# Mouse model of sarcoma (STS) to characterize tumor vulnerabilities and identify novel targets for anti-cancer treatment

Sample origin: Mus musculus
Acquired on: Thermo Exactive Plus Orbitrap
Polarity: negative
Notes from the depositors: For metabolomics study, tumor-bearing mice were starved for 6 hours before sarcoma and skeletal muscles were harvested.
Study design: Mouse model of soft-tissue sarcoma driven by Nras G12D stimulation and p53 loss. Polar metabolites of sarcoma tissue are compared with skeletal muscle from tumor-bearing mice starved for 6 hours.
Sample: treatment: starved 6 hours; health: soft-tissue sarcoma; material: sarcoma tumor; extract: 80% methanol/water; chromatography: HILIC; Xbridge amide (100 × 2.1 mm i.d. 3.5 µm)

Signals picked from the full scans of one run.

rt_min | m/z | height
5.65 | 170.057 | 1.1e4
5.65 | 696.302 | 6.0e3
5.68 | 144.103 | 2.4e4
5.70 | 90.734 | 7.5e4
5.70 | 101.061 | 6.0e4
5.70 | 824.585 | 2.1e4
5.70 | 266.090 | 2.1e4
5.70 | 256.094 | 1.2e4
5.70 | 791.623 | 9.4e3
5.70 | 328.045 | 8.8e3
5.72 | 114.936 | 5.5e4
5.72 | 211.001 | 2.5e4
5.80 | 90.732 | 1.4e4
5.84 | 156.103 | 1.4e4
5.84 | 147.066 | 1.4e4
5.84 | 143.035 | 8.5e3
5.84 | 851.605 | 8.4e3
5.87 | 157.123 | 1.3e5
5.87 | 114.936 | 5.3e4
5.94 | 309.113 | 3.9e4
5.94 | 210.070 | 6.9e3
5.96 | 748.532 | 3.3e4
5.96 | 113.024 | 2.8e4
5.96 | 245.064 | 2.3e4
5.96 | 93.624 | 1.7e4
5.96 | 778.566 | 1.1e4
5.96 | 163.056 | 7.9e3
5.96 | 93.736 | 7.4e3
5.96 | 845.576 | 6.5e3
5.99 | 168.030 | 7.1e3
6.01 | 163.068 | 6.9e3
6.04 | 209.067 | 7.8e4
6.04 | 99.056 | 1.1e4
6.04 | 89.028 | 6.7e3
6.06 | 157.123 | 1.3e5
6.06 | 327.130 | 1.9e4
6.06 | 826.599 | 1.3e4
6.06 | 223.071 | 1.2e4
6.06 | 117.056 | 1.2e4
6.09 | 199.038 | 9.0e4
6.09 | 114.936 | 6.0e4
6.09 | 223.028 | 4.4e4
6.09 | 854.596 | 1.7e4
6.09 | 749.537 | 1.6e4
6.09 | 109.052 | 1.5e4
6.09 | 147.947 | 6.6e3
6.11 | 804.580 | 4.5e4
6.11 | 129.019 | 4.4e4
6.11 | 850.602 | 1.7e4
6.11 | 852.617 | 1.2e4
6.11 | 698.516 | 9.1e3
6.11 | 250.145 | 6.0e3
6.14 | 800.585 | 2.3e4
6.14 | 236.079 | 8.3e3
6.21 | 853.621 | 6.4e3
6.24 | 176.984 | 2.1e4
6.24 | 724.531 | 9.1e3
6.31 | 99.006 | 2.1e4
6.31 | 116.972 | 7.5e3
6.31 | 173.082 | 7.5e3
6.34 | 142.087 | 6.1e3
6.36 | 114.936 | 6.1e4
6.36 | 95.025 | 4.0e4
6.36 | 110.036 | 3.8e4
6.36 | 127.040 | 1.8e4
6.36 | 278.055 | 1.0e4
6.36 | 152.047 | 8.3e3
6.39 | 112.015 | 7.6e3
6.41 | 146.046 | 1.4e5
6.41 | 302.100 | 1.8e4
6.43 | 217.083 | 3.0e4
6.43 | 74.025 | 1.6e4
6.43 | 116.035 | 1.4e4
6.43 | 205.089 | 1.1e4
6.43 | 340.059 | 7.3e3
6.43 | 134.973 | 6.8e3
6.46 | 182.049 | 3.9e4
6.46 | 91.030 | 7.5e3
6.46 | 139.051 | 6.3e3
6.48 | 114.936 | 6.2e4
6.48 | 218.103 | 1.6e4
6.48 | 322.115 | 8.7e3
6.48 | 407.158 | 7.6e3
6.48 | 90.958 | 6.9e3
6.48 | 299.071 | 6.3e3
6.48 | 248.054 | 6.1e3
6.50 | 115.076 | 5.3e4
6.50 | 261.041 | 9.4e3
6.53 | 116.051 | 8.8e4
6.53 | 204.080 | 2.6e4
6.53 | 183.103 | 1.2e4
6.53 | 164.004 | 9.3e3
6.53 | 141.011 | 6.4e3
6.55 | 105.019 | 1.0e5
6.55 | 115.051 | 1.8e4
6.55 | 159.093 | 1.4e4
6.55 | 164.093 | 8.1e3
6.55 | 125.900 | 7.4e3
6.55 | 127.051 | 6.3e3
6.57 | 88.040 | 4.5e4
6.57 | 117.015 | 8.3e3
6.57 | 144.049 | 8.2e3
6.57 | 102.020 | 8.0e3
6.57 | 77.970 | 6.3e3
6.59 | 87.045 | 1.5e5
6.59 | 88.004 | 9.1e3
6.59 | 85.004 | 7.9e3
6.64 | 269.055 | 2.4e5
6.64 | 233.078 | 1.7e5
6.64 | 143.046 | 1.6e5
6.64 | 119.050 | 4.7e4
6.64 | 285.086 | 4.4e4
6.64 | 867.600 | 3.7e4
6.64 | 203.073 | 3.0e4
6.64 | 142.066 | 2.9e4
6.64 | 170.057 | 1.8e4
6.64 | 222.030 | 1.6e4
6.64 | 206.155 | 1.6e4
6.64 | 213.186 | 1.6e4
6.64 | 169.087 | 1.3e4
6.64 | 203.030 | 1.2e4
6.64 | 250.145 | 9.9e3
6.64 | 122.072 | 9.8e3
6.64 | 260.060 | 7.9e3
6.64 | 201.021 | 7.9e3
6.64 | 125.900 | 7.1e3
6.64 | 203.067 | 6.9e3
6.64 | 186.158 | 6.9e3
6.66 | 790.541 | 2.2e5
6.66 | 246.075 | 1.8e5
6.66 | 868.612 | 1.4e5
6.66 | 840.582 | 1.2e5
6.66 | 227.202 | 1.0e5
6.66 | 843.601 | 9.4e4
6.66 | 830.595 | 6.2e4
6.66 | 165.069 | 5.2e4
6.66 | 296.074 | 4.6e4
6.66 | 183.041 | 4.4e4
6.66 | 265.044 | 4.3e4
6.66 | 204.064 | 4.2e4
6.66 | 325.065 | 3.9e4
6.66 | 281.249 | 3.8e4
6.66 | 154.034 | 3.6e4
6.66 | 225.065 | 3.1e4
6.66 | 304.228 | 3.1e4
6.66 | 241.217 | 3.0e4
6.66 | 191.108 | 2.9e4
6.66 | 327.182 | 2.5e4
6.66 | 306.084 | 2.2e4
6.66 | 362.121 | 2.2e4
6.66 | 805.583 | 2.2e4
6.66 | 301.052 | 2.1e4
6.66 | 110.025 | 2.0e4
6.66 | 293.176 | 2.0e4
6.66 | 351.133 | 2.0e4
6.66 | 800.585 | 1.9e4
6.66 | 218.068 | 1.9e4
6.66 | 125.036 | 1.8e4
6.66 | 157.087 | 1.8e4
6.66 | 766.543 | 1.7e4
6.66 | 430.123 | 1.6e4
6.66 | 149.061 | 1.6e4
6.66 | 761.585 | 1.6e4
6.66 | 130.993 | 1.5e4
6.66 | 396.139 | 1.4e4
6.66 | 232.059 | 1.4e4
6.66 | 282.042 | 1.3e4
6.66 | 802.599 | 1.2e4
6.66 | 390.144 | 1.1e4
6.66 | 778.564 | 1.1e4
6.66 | 325.184 | 1.0e4
6.66 | 241.030 | 9.9e3
6.66 | 356.159 | 9.8e3
6.66 | 262.049 | 9.3e3
6.66 | 814.563 | 9.3e3
6.66 | 297.244 | 9.1e3
6.66 | 850.602 | 8.7e3
6.66 | 237.098 | 8.5e3
6.66 | 158.119 | 8.3e3
6.66 | 313.238 | 8.1e3
6.66 | 802.564 | 7.6e3
6.66 | 213.150 | 6.7e3
6.68 | 219.175 | 7.9e4
6.68 | 114.936 | 6.2e4
6.68 | 144.045 | 6.0e4
6.68 | 265.075 | 5.5e4
6.68 | 117.022 | 3.5e4
6.68 | 207.077 | 2.5e4
6.68 | 272.150 | 1.8e4
6.68 | 118.066 | 1.7e4
6.68 | 279.233 | 1.4e4
6.68 | 148.063 | 1.4e4
6.68 | 296.082 | 1.3e4
6.68 | 151.040 | 1.2e4
6.68 | 311.169 | 1.2e4
6.68 | 328.040 | 1.1e4
6.68 | 245.079 | 1.1e4
6.68 | 890.596 | 1.1e4
6.68 | 290.161 | 9.7e3
6.68 | 181.037 | 9.3e3
6.68 | 199.098 | 8.8e3
6.68 | 308.187 | 7.4e3
6.70 | 244.059 | 4.5e4
6.70 | 146.061 | 2.6e4
6.70 | 322.061 | 2.3e4
6.70 | 301.021 | 2.2e4
6.70 | 164.083 | 1.9e4
6.70 | 194.068 | 1.8e4
6.70 | 487.132 | 1.6e4
6.70 | 164.059 | 1.6e4
6.70 | 164.002 | 1.5e4
6.70 | 821.574 | 1.5e4
6.70 | 284.100 | 1.1e4
6.70 | 887.654 | 1.1e4
6.70 | 140.072 | 1.1e4
6.70 | 213.143 | 1.0e4
6.70 | 855.600 | 8.4e3
6.70 | 130.055 | 7.7e3
6.70 | 331.301 | 7.4e3
6.70 | 336.147 | 7.2e3
6.72 | 243.075 | 3.3e4
6.72 | 356.104 | 1.7e4
6.72 | 383.071 | 1.5e4
6.72 | 171.020 | 1.5e4
6.72 | 113.061 | 1.4e4
6.72 | 226.075 | 1.4e4
6.72 | 304.080 | 1.2e4
6.72 | 117.929 | 7.9e3
6.72 | 716.527 | 7.4e3
6.74 | 317.148 | 4.1e4
6.74 | 416.022 | 4.0e4
6.74 | 190.051 | 3.8e4
6.74 | 231.135 | 3.7e4
6.74 | 243.072 | 2.7e4
6.74 | 306.058 | 2.7e4
6.74 | 287.052 | 2.4e4
6.74 | 544.317 | 2.2e4
6.74 | 137.024 | 1.8e4
6.74 | 174.978 | 1.5e4
6.74 | 963.684 | 1.3e4
6.74 | 187.061 | 1.1e4
6.74 | 135.971 | 9.6e3
6.74 | 235.109 | 9.1e3
6.74 | 145.087 | 8.0e3
6.76 | 112.052 | 2.6e5
6.76 | 138.023 | 1.0e5
6.76 | 139.001 | 6.8e4
6.76 | 283.164 | 6.6e4
6.76 | 199.170 | 5.5e4
6.76 | 889.670 | 3.4e4
6.76 | 246.064 | 3.3e4
6.76 | 258.171 | 3.2e4
6.76 | 257.028 | 2.8e4
6.76 | 320.077 | 2.5e4
6.76 | 198.075 | 2.4e4
6.76 | 270.096 | 2.4e4
6.76 | 820.572 | 2.4e4
6.76 | 215.010 | 2.4e4
6.76 | 224.165 | 2.3e4
6.76 | 794.555 | 1.8e4
6.76 | 309.171 | 1.5e4
6.76 | 863.654 | 1.4e4
6.76 | 744.556 | 1.3e4
6.76 | 876.601 | 1.3e4
6.76 | 248.973 | 1.2e4
6.76 | 125.900 | 1.1e4
6.76 | 261.055 | 9.8e3
6.76 | 269.212 | 9.8e3
6.76 | 197.093 | 9.7e3
6.76 | 283.068 | 9.3e3
6.76 | 185.082 | 8.9e3
6.76 | 196.960 | 8.0e3
6.76 | 267.098 | 7.3e3
6.78 | 170.080 | 4.9e4
6.78 | 201.124 | 3.9e4
6.78 | 199.010 | 2.9e4
6.78 | 228.064 | 1.7e4
6.78 | 248.057 | 1.4e4
6.78 | 199.022 | 1.2e4
6.78 | 193.100 | 1.1e4
6.78 | 343.173 | 9.3e3
6.78 | 292.078 | 9.2e3
6.78 | 378.242 | 8.1e3
6.78 | 199.134 | 7.0e3
6.78 | 213.077 | 6.9e3
6.81 | 130.082 | 1.9e5
6.81 | 131.084 | 9.8e4
6.81 | 357.089 | 4.6e4
6.81 | 284.268 | 3.5e4
6.81 | 130.038 | 3.5e4
6.81 | 684.890 | 3.1e4
6.81 | 187.038 | 2.9e4
6.81 | 214.987 | 2.1e4
6.81 | 282.156 | 1.3e4
6.81 | 157.051 | 1.2e4
6.81 | 211.082 | 1.2e4
6.81 | 223.134 | 8.9e3
6.81 | 172.977 | 8.1e3
6.81 | 191.020 | 8.1e3
6.81 | 125.024 | 7.6e3
6.81 | 295.085 | 6.9e3
6.81 | 155.071 | 6.7e3
6.81 | 162.042 | 6.2e3
6.83 | 138.023 | 1.1e5
6.83 | 161.046 | 3.0e4
6.83 | 130.039 | 2.6e4
6.83 | 604.495 | 9.8e3
6.83 | 192.103 | 9.5e3
6.83 | 167.071 | 7.6e3
6.85 | 197.097 | 6.5e4
6.85 | 253.217 | 1.4e4
6.85 | 224.068 | 1.3e4
6.85 | 188.056 | 1.3e4
6.85 | 121.014 | 1.1e4
6.85 | 189.035 | 9.1e3
6.85 | 270.083 | 8.3e3
6.85 | 133.050 | 7.5e3
6.85 | 147.947 | 6.5e3
6.87 | 185.118 | 9.6e3
6.87 | 172.098 | 8.0e3
6.89 | 226.996 | 2.2e5
6.89 | 174.017 | 9.9e4
6.89 | 142.999 | 8.3e4
6.89 | 129.019 | 5.3e4
6.89 | 208.986 | 3.0e4
6.89 | 226.012 | 2.3e4
6.89 | 144.067 | 1.2e4
6.89 | 451.042 | 1.2e4
6.89 | 216.992 | 1.1e4
6.89 | 221.067 | 9.3e3
6.89 | 112.988 | 8.7e3
6.92 | 128.072 | 1.2e5
6.92 | 114.936 | 5.2e4
6.92 | 173.009 | 4.3e4
6.92 | 187.072 | 3.6e4
6.92 | 151.026 | 3.6e4
6.92 | 123.902 | 2.6e4
6.92 | 254.015 | 1.9e4
6.92 | 325.131 | 1.5e4
6.92 | 125.900 | 1.1e4
6.92 | 193.051 | 9.2e3
6.92 | 588.101 | 8.5e3
6.92 | 210.983 | 8.1e3
6.92 | 200.174 | 8.0e3
6.92 | 252.083 | 7.7e3
6.92 | 432.181 | 7.7e3
6.92 | 228.009 | 6.4e3
6.92 | 160.062 | 6.0e3
6.94 | 147.066 | 6.1e4
6.94 | 126.905 | 5.2e4
6.94 | 166.080 | 4.3e4
6.94 | 230.088 | 2.4e4
6.94 | 130.136 | 2.3e4
6.94 | 296.172 | 1.6e4
6.94 | 188.078 | 1.1e4
6.94 | 213.016 | 9.3e3
6.94 | 339.147 | 9.2e3
6.94 | 134.865 | 9.2e3
6.96 | 256.059 | 7.2e4
6.96 | 201.053 | 6.4e4
6.96 | 188.046 | 2.8e4
6.96 | 172.958 | 2.6e4
6.96 | 203.051 | 2.2e4
6.96 | 130.097 | 2.2e4
6.96 | 204.056 | 1.3e4
6.96 | 188.939 | 1.0e4
6.96 | 134.973 | 9.6e3
6.96 | 247.067 | 8.9e3
6.96 | 608.078 | 8.2e3
6.96 | 141.042 | 7.1e3
6.96 | 334.187 | 6.9e3
6.96 | 196.073 | 6.6e3
6.98 | 272.099 | 1.2e5
6.98 | 288.077 | 1.1e5
6.98 | 225.055 | 4.7e4
6.98 | 117.056 | 3.6e4
6.98 | 131.071 | 3.0e4
6.98 | 193.072 | 2.1e4
6.98 | 130.101 | 1.7e4
6.98 | 308.066 | 1.5e4
6.98 | 765.917 | 1.3e4
6.98 | 225.098 | 1.2e4
6.98 | 270.027 | 9.6e3
6.98 | 214.070 | 9.2e3
6.98 | 223.020 | 9.1e3
6.98 | 266.055 | 8.5e3
6.98 | 284.167 | 7.4e3
6.98 | 254.062 | 6.8e3
6.98 | 386.328 | 6.1e3
7.01 | 130.082 | 1.3e5
7.01 | 314.065 | 1.2e5
7.01 | 143.108 | 8.9e4
7.01 | 217.119 | 6.1e4
7.01 | 135.050 | 4.4e4
7.01 | 185.112 | 3.8e4
7.01 | 131.035 | 2.6e4
7.01 | 292.544 | 2.2e4
7.01 | 158.127 | 2.1e4
7.01 | 135.045 | 2.0e4
7.01 | 396.168 | 1.8e4
